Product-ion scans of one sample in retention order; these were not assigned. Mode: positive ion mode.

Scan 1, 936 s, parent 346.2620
strong (>30%): 346.2612 149.0324
medium (5-30%): 162.0394 150.0399 136.0267
weak (<5%): 109.0122 148.0277 176.0558 164.0475 163.0397 151.0411 117.0597

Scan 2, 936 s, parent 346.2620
strong (>30%): 346.2621 149.0314
medium (5-30%): 162.0412 150.0381
weak (<5%): 109.0117 211.0128 268.0738 148.0277 117.0617 162.0900 210.1505 176.0577 151.0318 118.0674 174.1265 174.1434

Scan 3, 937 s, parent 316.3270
strong (>30%): 88.0784 106.0887 316.3230
medium (5-30%): 298.3127 213.1207 156.0804 107.0939 255.1190 272.2975 172.0896 118.0678 253.1198 235.0913 102.0967 127.0848 157.0910 271.2874
weak (<5%): 149.1116 170.1051 241.1827 174.1302 91.0585 301.1753

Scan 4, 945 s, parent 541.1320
strong (>30%): 541.1287
weak (<5%): 530.8082

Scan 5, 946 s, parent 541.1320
strong (>30%): 541.1299

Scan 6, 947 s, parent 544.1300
strong (>30%): 544.1281
weak (<5%): 116.0579 532.9650 158.0720

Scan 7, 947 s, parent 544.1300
strong (>30%): 543.1279 544.1279

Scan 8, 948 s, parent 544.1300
strong (>30%): 544.1266
weak (<5%): 281.0442

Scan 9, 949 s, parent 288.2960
strong (>30%): 88.0784 106.0883
medium (5-30%): 288.2971 70.0666 205.0170 158.1075 247.0394
weak (<5%): 103.1060 102.0970 70.0765 151.1346 174.0608 226.2208 163.0892 107.0935 245.2781 108.0681 218.0995 223.1358 271.1496 271.2876

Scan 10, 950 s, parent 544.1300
strong (>30%): 544.1279
weak (<5%): 116.0577

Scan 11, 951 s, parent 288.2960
strong (>30%): 88.0791 288.2965 106.0891
medium (5-30%): 70.0658 71.0915 176.9885 248.9974
weak (<5%): 191.0911 277.1704 144.0797 270.2964 268.0721 149.0923

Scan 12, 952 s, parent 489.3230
strong (>30%): 489.3248 216.0611 200.0661 132.0024
medium (5-30%): 218.0600 202.0639 215.0552 167.0744 130.9971 153.0951 217.0567 201.0417 181.0918 134.0002 199.0570 267.1255 182.0956 283.1223 173.0046 175.0044 146.9883 139.0773 150.0702 285.1224 203.0387 269.1053 176.0445 187.0620 132.9925 174.0511 284.1265
weak (<5%): 351.1779 471.3107 202.0353 145.0139 122.0775

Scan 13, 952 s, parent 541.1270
strong (>30%): 541.1297

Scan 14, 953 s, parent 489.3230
strong (>30%): 489.3238 216.0616 200.0668 132.0033
medium (5-30%): 218.0580 202.0655 167.0750 173.0058 201.0412 182.0959 130.9943 134.0019 215.0543 153.0942 139.0795 217.0586 181.0910 284.1252 174.0486 132.9942 149.0046 175.0042 269.1082 267.1212 203.0346 146.9906 150.0694
weak (<5%): 213.0726 471.3093 199.0623 283.1160 285.1094 107.0894 201.0669 173.0439 187.0497

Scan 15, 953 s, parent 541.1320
strong (>30%): 541.1302
weak (<5%): 121.1144 172.1198 189.0576

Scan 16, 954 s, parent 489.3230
strong (>30%): 216.0616 489.3210 200.0661 132.0034 218.0592
medium (5-30%): 167.0732 202.0651 182.0992 130.9957 173.0060 201.0374 134.0020 153.0936 201.0706 281.1418 283.1205 139.0792 181.0893 215.0498 267.1204 203.0374 121.0674 199.0584 132.9934 285.1183 175.0069 217.0568 269.0974 146.9905 284.1241
weak (<5%): 122.0743 187.0554 241.0706 174.0564 137.0647 471.3178

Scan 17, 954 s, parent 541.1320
strong (>30%): 541.1294
weak (<5%): 410.3551 355.2057 96.0878 408.2754 176.9927 152.1134 200.0560

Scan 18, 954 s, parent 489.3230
strong (>30%): 489.3201 216.0615 200.0674 132.0032 202.0667
medium (5-30%): 218.0607 181.0884 201.0388 173.0057 182.0992 217.0618 130.9937 167.0752 215.0568 132.9957 153.0945 134.0004 267.1250 199.0587 175.0060 203.0366 151.0771 121.0674 213.0694 187.0576 150.0719 285.1238 146.9890 219.0624 145.0071 279.1223 139.0720 283.1192
weak (<5%): 133.1041 283.0960 471.3040

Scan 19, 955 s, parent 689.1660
strong (>30%): 689.1675
weak (<5%): 537.3637 631.3715 343.0142

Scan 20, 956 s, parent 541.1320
strong (>30%): 541.1285
weak (<5%): 174.1287 118.0553 287.2073 116.0573 202.0627 476.3254 474.3204 261.1902 464.2512 302.1928 121.0936 220.1433 395.1902 478.0219 205.0878 179.1309 237.2032 413.2689 465.2927 502.5011 117.0647 131.0841 191.0047 303.1213 412.1355 511.9313 417.2187 338.0881 350.9394 390.2374 134.1056 525.3474 529.3596 93.0745 145.1097

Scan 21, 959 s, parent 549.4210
strong (>30%): 155.1474 355.2905 95.0874 383.3163 127.1161 81.0722
medium (5-30%): 85.1036 377.2668 57.0715 137.1372 71.0886 298.3538 405.3065 356.2759 545.9263 67.0585 384.3293 109.1083 356.3041 407.3039 292.1273 356.2897 86.1032 200.0735
weak (<5%): 385.3231 82.0764 83.0884 540.2186 109.0977 317.2262 536.7853 56.0617 378.2948

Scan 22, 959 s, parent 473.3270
strong (>30%): 200.0670 473.3278 132.0029 202.0658
medium (5-30%): 134.0014 267.1205 201.0679 199.0582 130.9951 268.1282 269.1233

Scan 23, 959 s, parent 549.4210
strong (>30%): 355.2917 155.1460 95.0882 127.1153
medium (5-30%): 383.3203 549.4263 377.2759 137.1365 81.0723 85.1046 109.1031 356.2970 67.0580 384.3293 156.1514 71.0888 405.3138 298.3499 168.1078
weak (<5%): 516.5193 128.1185 357.2910 82.0770 79.0570 57.0751 428.2495 456.1915 355.3541

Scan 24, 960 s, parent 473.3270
strong (>30%): 200.0668 473.3279 202.0648 132.0030
medium (5-30%): 134.0021 201.0674 267.1222 199.0587 130.9948
weak (<5%): 269.1224 268.1304

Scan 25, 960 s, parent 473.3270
strong (>30%): 200.0663 473.3278 202.0648 132.0029
medium (5-30%): 134.0013 267.1236 201.0651 199.0578
weak (<5%): 130.9952 335.1864 268.1313

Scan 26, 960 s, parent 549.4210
strong (>30%): 355.2899 95.0880 127.1152 155.1460 383.3192
medium (5-30%): 377.2691 81.0728 85.1050 109.1061 356.2938 549.4236 71.0889 384.3276 67.0561 137.1371 156.1529
weak (<5%): 128.1194 270.2429 405.3013 96.0908 117.0564

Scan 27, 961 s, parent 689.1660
strong (>30%): 689.1682
weak (<5%): 689.2408

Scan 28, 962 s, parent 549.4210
strong (>30%): 355.2907 155.1470 95.0881 127.1158 383.3216
medium (5-30%): 81.0738 356.2954 549.4219 85.1045 377.2701 109.1029 71.0895 384.3239 156.1497 137.1364 405.3062
weak (<5%): 82.0745 67.0540 79.0563 357.2981 298.3521

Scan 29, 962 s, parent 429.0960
strong (>30%): 147.0699 149.0500 73.0487 149.0609 324.9901
medium (5-30%): 341.0222 207.0364 398.2458 343.0204 344.2393 209.0109 95.0886 107.0896 123.1215 91.0578 161.1348 180.0804 105.0685 131.0418 174.1313 96.0883 259.1430 277.1094 370.3951 100.1165 181.0933 172.1054 109.1064 150.0687 239.7918 81.0058 55.0567 238.1770 205.8524 319.0952 371.2134

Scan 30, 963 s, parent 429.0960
strong (>30%): 147.0704 73.0515 324.9950 149.0483 341.0207
medium (5-30%): 278.1994 207.0356 179.8954 81.0714 159.0781 410.2914 137.1350 227.0222 74.0568 161.1398 393.3624 385.2106 403.2103 111.0882 150.0435 385.2707 172.1271 375.3029 109.0939 151.1561 316.1664 259.1599 311.7052 139.0758 151.8701 259.0693 267.9977 175.0652 249.0744 309.2059 119.0888

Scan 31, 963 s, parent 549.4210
strong (>30%): 355.2908 155.1474 95.0890 127.1150 383.3227 81.0719
medium (5-30%): 549.4282 85.1034 71.0876 377.2730 109.1050 405.3036 356.2975 384.3177 298.3543 156.1499
weak (<5%): 128.1216 137.1358 357.3042 137.1266 96.0921 57.0718 86.1054 138.1453 87.0806 406.3068

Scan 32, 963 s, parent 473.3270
strong (>30%): 200.0659 473.3292 132.0027 202.0646
medium (5-30%): 201.0663 134.0014 199.0595 267.1222
weak (<5%): 130.9958 150.0118 269.1234 268.1269

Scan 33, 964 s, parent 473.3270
strong (>30%): 200.0665 473.3277 202.0655 132.0024
medium (5-30%): 134.0008 199.0584 201.0668 267.1208
weak (<5%): 130.9945 269.1236 268.1286

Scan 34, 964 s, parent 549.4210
strong (>30%): 355.2889 95.0888 155.1471 81.0726 383.3213 127.1144 377.2734 549.4262
medium (5-30%): 85.1041 384.3282 356.2919 137.1350 71.0895 298.3612 326.8935 174.1285 405.3162 156.1482 109.1040 138.1382 201.1519 271.2591 513.3517 357.2944 378.2697 294.2995 365.1868 298.3386 79.0604 82.0787 215.1931
weak (<5%): 449.5134 405.2980 341.2770 69.0752 391.2969

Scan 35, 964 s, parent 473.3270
strong (>30%): 200.0666 473.3288 132.0027 202.0655
medium (5-30%): 134.0013 201.0655 199.0575 267.1241 130.9951
weak (<5%): 269.1221 132.9976 268.1283 150.0139

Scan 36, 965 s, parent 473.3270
strong (>30%): 200.0664 473.3287 202.0653 132.0027
medium (5-30%): 201.0663 134.0010 267.1209 199.0575
weak (<5%): 269.1261 268.1273 130.9958 335.1882 185.0439

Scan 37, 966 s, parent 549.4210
strong (>30%): 298.3532 355.2874 95.0881 81.0750 137.1376 383.3242 127.1155 356.2951 71.0892
medium (5-30%): 155.1451 123.1123 509.2870 333.1381 109.1065 85.1028 493.8148 156.1745 376.0572 239.1665 343.2172 377.2766 386.2929 201.0757 486.3157 128.1191 285.2690 341.2414 188.0200 105.0734 265.2719 499.7850 151.1163 298.2906 429.3750 532.3658 138.1368

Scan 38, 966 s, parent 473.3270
strong (>30%): 200.0665 473.3279 202.0642 132.0029
medium (5-30%): 201.0647 134.0011 267.1209 199.0572 130.9953
weak (<5%): 269.1230 335.1855 268.1284

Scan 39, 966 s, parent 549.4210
strong (>30%): 95.0894 155.1481 81.0720 355.3021 549.4198 127.1124 383.3219 298.3513 109.1075 167.9907 334.1654
medium (5-30%): 96.0889 188.1163 296.3406 85.1045 195.1365 454.2737 268.2834 88.0223 231.7459 247.1920 174.1278 535.9815 325.7364 278.1853 390.1550 251.0965 269.3233 406.2888 535.0713 187.0921 377.2729 257.2133 77.0394 83.0480 146.1047

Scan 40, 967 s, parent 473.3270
strong (>30%): 200.0665 473.3276 202.0648 132.0031
medium (5-30%): 267.1193 201.0654 134.0009 199.0584 130.9945 269.1239
weak (<5%): 268.1278

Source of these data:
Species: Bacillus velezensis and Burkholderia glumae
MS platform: Xevo G2 Q-Tof
Study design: Bacillus velezensis was grown alone and in co-culture with the pathogens Burkholderia glumae, Gaeumannomyces graminis and Rhizoctonia solani on LB or PDA. Extracts from monocultures, co-culture zones and interaction zones were compared with medium blanks to study metabolites produced during antagonism.
Preparation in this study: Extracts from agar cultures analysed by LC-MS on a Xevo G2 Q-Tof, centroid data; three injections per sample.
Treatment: co-culture with B. glumae
Setting: co-culture zone, B. velezensis side
Data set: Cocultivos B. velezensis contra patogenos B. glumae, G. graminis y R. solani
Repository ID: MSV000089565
